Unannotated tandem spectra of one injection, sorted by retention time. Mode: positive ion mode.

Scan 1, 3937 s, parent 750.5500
ProductMz:
184.046, 266.238, 359.228, 361.249, 364.249, 365.266, 387.284, 390.264, 392.272, 609.622, 626.607, 707.568, 732.571
height:
81, 37, 69, 199, 1000, 70, 452, 752, 341, 144, 48, 65, 333

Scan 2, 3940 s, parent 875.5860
ProductMz:
321.952, 501.520, 519.536, 571.524, 575.585, 576.533, 593.511, 603.635, 604.687, 619.478, 646.280, 647.450, 690.792, 858.715
height:
103, 668, 1000, 104, 77, 269, 86, 92, 111, 92, 73, 112, 129, 239

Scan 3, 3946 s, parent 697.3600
ProductMz:
305.378, 311.275, 323.303, 339.996, 573.525, 599.582, 641.745, 678.893, 680.197
height:
135, 99, 974, 246, 71, 100, 33, 194, 1000

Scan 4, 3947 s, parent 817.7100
ProductMz:
184.015, 184.980, 235.975, 505.246, 632.665, 676.731, 703.554, 758.567, 759.659, 799.767, 800.745
height:
1000, 77, 48, 30, 130, 33, 45, 62, 70, 177, 36

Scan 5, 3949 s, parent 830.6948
ProductMz:
184.046, 446.427, 631.603, 645.575, 647.603, 668.735, 689.681, 705.534, 771.521, 772.522, 812.865, 813.755
height:
1000, 30, 30, 45, 30, 131, 938, 70, 225, 66, 52, 39

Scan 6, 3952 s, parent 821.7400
ProductMz:
521.484, 522.494, 547.502, 548.524, 549.537, 550.519, 575.535, 576.545, 603.575, 604.560, 804.754
height:
554, 1000, 36, 68, 356, 759, 259, 618, 80, 262, 359

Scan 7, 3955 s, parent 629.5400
ProductMz:
175.088, 203.185, 267.218, 271.231, 289.298, 341.281, 342.280, 343.282, 345.251, 555.556, 611.545
height:
31, 39, 51, 96, 56, 1000, 423, 251, 232, 33, 40

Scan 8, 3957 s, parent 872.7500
ProductMz:
523.493, 524.476, 525.496, 549.542, 550.523, 551.519, 573.508, 598.529, 599.525, 601.530, 603.564, 626.577, 627.558, 855.763
height:
65, 172, 137, 109, 295, 268, 138, 141, 196, 89, 77, 143, 213, 1000

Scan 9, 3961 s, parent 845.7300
ProductMz:
184.028, 287.203, 288.225, 523.517, 524.502, 571.519, 572.529, 577.565, 578.561, 599.529, 600.554, 810.716, 827.770, 828.753
height:
153, 101, 56, 692, 1000, 94, 228, 143, 316, 78, 208, 52, 73, 703

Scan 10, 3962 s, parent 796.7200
ProductMz:
495.520, 496.509, 497.509, 521.524, 522.515, 523.526, 524.533, 525.535, 549.557, 550.550, 551.529, 578.587, 579.559, 779.780
height:
209, 562, 540, 118, 396, 556, 227, 229, 196, 786, 1000, 204, 295, 243

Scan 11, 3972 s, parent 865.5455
ProductMz:
339.955, 473.495, 491.500, 806.723, 848.419
height:
107, 572, 1000, 38, 127

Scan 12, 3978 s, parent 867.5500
ProductMz:
339.951, 341.006, 341.959, 473.500, 474.525, 475.501, 491.496, 492.513, 493.512, 782.582, 807.695, 808.676, 849.927, 850.637
height:
138, 58, 77, 465, 324, 581, 789, 535, 1000, 153, 58, 158, 127, 208

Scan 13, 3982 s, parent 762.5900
ProductMz:
184.009, 185.011, 186.012, 378.342, 577.520, 621.616
height:
1000, 231, 103, 38, 357, 36

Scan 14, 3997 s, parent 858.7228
ProductMz:
184.002, 282.976, 537.534, 549.500, 563.552, 577.567, 585.587, 589.583, 599.542, 601.536, 603.535, 717.703, 823.819, 841.768
height:
1000, 122, 422, 111, 84, 150, 100, 62, 115, 91, 77, 103, 64, 453

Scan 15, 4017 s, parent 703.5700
ProductMz:
183.997, 339.275, 340.265, 364.228, 365.221, 685.551
height:
1000, 105, 107, 472, 409, 250

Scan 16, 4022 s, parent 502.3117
ProductMz:
264.251, 361.251, 415.275, 431.384, 484.660, 485.349
height:
60, 553, 398, 32, 212, 1000

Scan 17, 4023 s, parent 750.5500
ProductMz:
184.043, 359.310, 361.293, 364.236, 365.260, 366.226, 387.254, 390.256, 392.291, 609.539, 626.562, 707.506, 732.575
height:
41, 75, 177, 1000, 42, 37, 384, 725, 289, 133, 36, 107, 318

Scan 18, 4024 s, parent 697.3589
ProductMz:
209.214, 305.281, 311.355, 323.273, 324.180, 339.926, 573.588, 599.605, 637.423, 638.510, 641.475, 679.627, 680.336
height:
33, 203, 80, 942, 33, 232, 173, 104, 42, 45, 43, 390, 1000

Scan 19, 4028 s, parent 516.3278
ProductMz:
327.364, 339.193, 355.349, 373.215, 415.290, 459.256, 460.285, 471.449, 481.282, 497.447, 498.502, 499.313, 500.061, 507.620
height:
121, 84, 151, 112, 398, 172, 899, 95, 102, 270, 533, 1000, 168, 84

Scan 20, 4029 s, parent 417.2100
ProductMz:
119.085, 120.088, 121.091
height:
1000, 654, 173

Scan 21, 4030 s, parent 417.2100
ProductMz:
91.107, 119.027, 120.034, 121.040, 127.021, 128.036, 133.037, 278.202, 279.071, 281.074, 295.085, 296.075, 297.093, 399.258
height:
33, 1000, 713, 214, 69, 33, 48, 53, 88, 33, 65, 206, 298, 103

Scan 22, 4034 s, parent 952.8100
ProductMz:
603.570, 604.574, 605.577, 651.551, 652.568, 653.575, 917.914, 935.822
height:
76, 216, 204, 78, 279, 366, 52, 1000

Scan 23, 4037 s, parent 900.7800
ProductMz:
288.214, 551.503, 553.555, 577.545, 578.543, 579.550, 600.527, 601.539, 603.574, 626.544, 627.562, 629.551, 865.775, 883.769
height:
35, 46, 41, 161, 469, 465, 70, 137, 34, 125, 173, 33, 59, 1000

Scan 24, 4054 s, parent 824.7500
ProductMz:
523.503, 524.491, 525.482, 526.109, 549.516, 550.516, 551.514, 552.524, 553.533, 577.572, 578.549, 579.547, 807.773
height:
303, 844, 764, 40, 238, 854, 1000, 73, 74, 206, 767, 987, 242

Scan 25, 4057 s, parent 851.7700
ProductMz:
549.532, 550.542, 551.529, 552.527, 576.555, 577.554, 578.548, 579.548, 580.553, 604.589, 605.575, 606.589, 833.781, 834.799
height:
159, 603, 1000, 630, 223, 496, 621, 567, 393, 130, 246, 198, 138, 353

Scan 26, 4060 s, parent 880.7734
ProductMz:
535.527, 576.555, 597.506, 598.518, 599.519, 600.524, 609.541, 621.491, 623.544, 624.551, 625.538, 626.547, 821.674, 863.794
height:
1000, 87, 718, 877, 247, 118, 112, 80, 321, 210, 292, 437, 102, 532

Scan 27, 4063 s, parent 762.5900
ProductMz:
184.017, 185.008, 186.001, 378.352, 577.519
height:
1000, 248, 103, 45, 276

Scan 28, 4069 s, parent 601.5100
ProductMz:
163.083, 245.186, 247.217, 263.204, 265.215, 313.252, 319.247, 321.257, 337.267, 339.285, 509.490, 527.498, 545.518, 583.517
height:
135, 243, 155, 629, 653, 125, 1000, 202, 188, 547, 171, 508, 513, 160

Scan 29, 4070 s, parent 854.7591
ProductMz:
311.187, 509.509, 571.506, 572.489, 573.566, 577.538, 597.524, 598.523, 599.539, 600.523, 609.526, 625.549, 837.780, 854.770
height:
45, 866, 459, 240, 73, 44, 640, 224, 411, 197, 127, 81, 350, 1000

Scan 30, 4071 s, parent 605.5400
ProductMz:
135.123, 151.082, 165.108, 247.196, 249.178, 265.219, 266.214, 267.211, 321.241, 322.296, 323.391, 341.276, 531.537, 549.536
height:
78, 67, 62, 214, 94, 1000, 168, 378, 227, 58, 61, 102, 227, 58

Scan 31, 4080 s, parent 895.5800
ProductMz:
340.040, 501.536, 502.591, 503.615, 519.564, 520.581, 521.554, 549.563, 550.535, 612.587, 613.598, 639.659, 877.677, 878.668
height:
106, 614, 337, 749, 891, 573, 1000, 189, 214, 197, 108, 90, 176, 342

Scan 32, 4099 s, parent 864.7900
ProductMz:
563.562, 564.552, 565.545, 577.564, 578.571, 579.550, 589.554, 590.552, 591.556, 592.556, 593.571, 604.585, 605.568, 847.797
height:
297, 935, 1000, 264, 653, 710, 152, 547, 714, 118, 151, 126, 169, 493

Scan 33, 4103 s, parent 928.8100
ProductMz:
577.539, 578.512, 579.521, 627.543, 628.533, 629.558, 654.566, 655.573, 893.815, 911.796
height:
60, 184, 161, 44, 101, 128, 98, 148, 59, 1000

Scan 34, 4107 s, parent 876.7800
ProductMz:
551.518, 552.511, 553.519, 575.514, 576.507, 577.536, 578.534, 579.555, 602.548, 603.552, 604.580, 605.584, 841.791, 859.776
height:
83, 180, 155, 187, 165, 1000, 159, 169, 285, 740, 93, 150, 152, 684

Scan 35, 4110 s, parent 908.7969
ProductMz:
282.963, 311.170, 579.614, 580.565, 624.538, 625.547, 626.539, 648.529, 649.551, 651.600, 652.602, 890.660, 891.781, 908.792
height:
82, 83, 184, 259, 83, 196, 288, 148, 345, 92, 134, 129, 208, 1000

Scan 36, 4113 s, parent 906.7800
ProductMz:
573.450, 574.587, 600.639, 605.671, 606.698, 607.516, 621.561, 622.572, 623.544, 624.571, 625.615, 649.560, 650.572, 889.818
height:
115, 140, 161, 248, 296, 167, 84, 177, 252, 128, 156, 1000, 642, 225

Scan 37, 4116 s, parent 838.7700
ProductMz:
537.510, 538.521, 539.535, 550.516, 551.520, 552.534, 553.538, 563.554, 564.533, 565.529, 578.542, 579.572, 593.640, 821.773
height:
177, 333, 319, 160, 310, 383, 424, 231, 801, 1000, 230, 310, 159, 198

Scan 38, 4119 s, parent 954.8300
ProductMz:
605.604, 606.568, 607.557, 627.627, 632.598, 633.661, 652.580, 653.570, 654.576, 655.590, 680.622, 681.593, 919.858, 937.843
height:
63, 123, 125, 67, 46, 49, 89, 133, 130, 146, 47, 62, 50, 1000

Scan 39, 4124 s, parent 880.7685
ProductMz:
95.085, 109.101, 146.980, 184.072, 265.250, 266.253, 313.249, 578.513, 579.521, 580.524, 581.525, 605.537, 606.539, 607.544
height:
85, 44, 31, 1000, 32, 34, 36, 64, 183, 219, 137, 66, 103, 102

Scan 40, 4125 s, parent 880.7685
ProductMz:
240.232, 577.535, 578.543, 579.550, 580.555, 581.551, 595.483, 599.540, 605.593, 606.565, 607.605, 623.522, 625.533, 863.822
height:
60, 110, 103, 247, 313, 183, 115, 801, 104, 130, 111, 1000, 386, 161

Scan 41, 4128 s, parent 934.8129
ProductMz:
283.090, 589.618, 625.712, 626.582, 630.560, 635.638, 649.597, 650.576, 651.536, 652.676, 674.691, 675.658, 917.950, 934.824
height:
58, 415, 44, 61, 42, 110, 65, 55, 179, 159, 103, 99, 294, 1000

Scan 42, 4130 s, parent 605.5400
ProductMz:
135.071, 149.091, 247.204, 248.214, 265.206, 266.224, 267.216, 321.262, 322.252, 323.250, 340.280, 341.293, 530.526, 531.530
height:
83, 76, 218, 133, 1000, 632, 297, 218, 162, 71, 120, 106, 121, 189

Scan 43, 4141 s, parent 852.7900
ProductMz:
524.541, 550.558, 551.582, 552.567, 553.542, 577.598, 578.592, 579.569, 606.609, 607.595, 834.822, 835.837
height:
34, 78, 249, 516, 358, 335, 1000, 812, 76, 69, 63, 100

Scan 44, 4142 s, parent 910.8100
ProductMz:
283.002, 313.199, 579.554, 580.540, 625.523, 626.532, 627.533, 628.547, 649.621, 650.516, 653.544, 654.567, 892.761, 893.798
height:
218, 152, 212, 444, 164, 412, 173, 206, 162, 1000, 136, 293, 280, 197

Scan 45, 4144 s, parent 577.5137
ProductMz:
123.051, 135.063, 137.046, 149.056, 151.098, 165.127, 221.205, 237.193, 239.184, 247.200, 265.223, 313.271, 321.259, 503.506
height:
43, 74, 57, 79, 62, 54, 57, 46, 530, 239, 1000, 249, 235, 146

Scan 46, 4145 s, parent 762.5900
ProductMz:
184.000, 185.003, 186.011, 577.524
height:
1000, 228, 94, 219

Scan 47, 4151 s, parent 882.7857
ProductMz:
126.025, 184.072, 343.769, 530.010, 534.717, 567.320, 577.519, 578.518, 599.496, 600.501, 604.535, 625.513, 626.514, 635.861
height:
106, 609, 113, 114, 112, 122, 460, 1000, 509, 886, 367, 229, 511, 122

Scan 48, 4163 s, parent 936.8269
ProductMz:
282.997, 589.538, 590.595, 591.594, 606.750, 637.701, 651.616, 652.677, 653.697, 654.731, 676.612, 677.572, 918.830, 919.846
height:
163, 398, 100, 230, 197, 141, 231, 285, 141, 153, 441, 224, 147, 1000

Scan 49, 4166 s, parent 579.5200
ProductMz:
123.052, 137.067, 221.136, 239.173, 240.163, 248.159, 249.196, 265.178, 266.207, 267.188, 313.249, 314.284, 315.289, 571.134
height:
135, 136, 123, 1000, 276, 103, 194, 272, 455, 813, 109, 101, 102, 97

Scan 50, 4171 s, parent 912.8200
ProductMz:
282.993, 564.586, 565.658, 606.696, 627.546, 628.566, 629.521, 630.566, 631.538, 651.507, 652.565, 656.683, 894.834, 895.843
height:
119, 101, 142, 154, 410, 1000, 107, 271, 123, 96, 521, 225, 728, 744

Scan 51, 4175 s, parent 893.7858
ProductMz:
313.234, 563.560, 579.551, 580.550, 592.580, 593.583, 594.571, 611.577, 620.604, 637.570, 651.555, 653.568, 875.814, 876.823
height:
137, 1000, 77, 55, 104, 164, 120, 473, 54, 59, 240, 157, 89, 76

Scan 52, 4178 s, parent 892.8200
ProductMz:
577.552, 578.551, 579.552, 590.575, 591.583, 592.556, 593.570, 604.579, 605.554, 606.587, 607.577, 618.586, 619.586, 875.844
height:
136, 365, 381, 188, 468, 931, 1000, 292, 361, 182, 232, 276, 368, 443

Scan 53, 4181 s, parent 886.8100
ProductMz:
282.949, 537.543, 538.541, 539.548, 587.557, 589.671, 602.607, 612.578, 613.566, 626.551, 627.568, 629.567, 868.851, 869.807
height:
54, 104, 256, 206, 41, 41, 41, 79, 106, 38, 66, 41, 91, 1000

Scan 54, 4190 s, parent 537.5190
ProductMz:
141.123, 155.161, 169.187, 225.211, 239.122, 263.259, 281.159, 282.127, 297.257, 504.082, 505.177, 519.540, 520.181, 521.079
height:
216, 231, 190, 374, 186, 238, 976, 297, 252, 349, 152, 465, 1000, 479

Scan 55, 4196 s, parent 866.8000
ProductMz:
553.540, 564.537, 565.538, 566.551, 567.551, 578.551, 579.550, 580.571, 581.552, 591.570, 592.566, 593.565, 849.825, 866.795
height:
160, 379, 584, 625, 661, 599, 767, 216, 253, 223, 817, 1000, 270, 227

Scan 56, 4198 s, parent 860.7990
ProductMz:
91.054, 95.085, 144.828, 184.072, 185.075, 236.026, 254.195, 283.015, 328.263, 330.952, 421.010, 439.117, 559.970, 842.679
height:
36, 63, 38, 1000, 166, 44, 39, 112, 38, 46, 40, 38, 42, 38

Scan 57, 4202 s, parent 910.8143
ProductMz:
282.937, 599.454, 600.521, 606.634, 625.538, 626.500, 627.564, 628.535, 649.519, 650.511, 653.580, 654.558, 893.931, 910.808
height:
40, 65, 116, 29, 40, 75, 120, 248, 38, 188, 68, 102, 37, 1000

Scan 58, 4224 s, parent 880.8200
ProductMz:
551.550, 552.556, 553.528, 577.561, 578.553, 579.557, 580.574, 581.563, 605.604, 606.576, 607.573, 863.819
height:
57, 139, 140, 212, 729, 954, 545, 565, 210, 778, 1000, 198

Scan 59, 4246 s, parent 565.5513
ProductMz:
123.138, 155.122, 169.118, 183.211, 225.197, 239.177, 253.205, 281.295, 291.289, 297.296, 309.291, 325.337, 547.613, 548.511
height:
226, 329, 296, 313, 350, 553, 608, 969, 333, 382, 1000, 366, 315, 296

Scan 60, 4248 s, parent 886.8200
ProductMz:
282.961, 537.537, 600.578, 601.510, 602.531, 603.561, 604.610, 605.550, 613.656, 626.396, 627.655, 629.601, 868.957, 869.843
height:
177, 457, 77, 219, 107, 163, 76, 79, 219, 48, 124, 167, 56, 1000

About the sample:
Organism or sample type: Homo sapiens
Mass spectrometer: LTQ Orbitrap Velos
Preparation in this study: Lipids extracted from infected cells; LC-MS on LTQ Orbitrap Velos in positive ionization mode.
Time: 24 h post-infection
Strain: 2B4
Dose: MOI 5
Treatment: icSARS-CoV infection
Material: cells
Method: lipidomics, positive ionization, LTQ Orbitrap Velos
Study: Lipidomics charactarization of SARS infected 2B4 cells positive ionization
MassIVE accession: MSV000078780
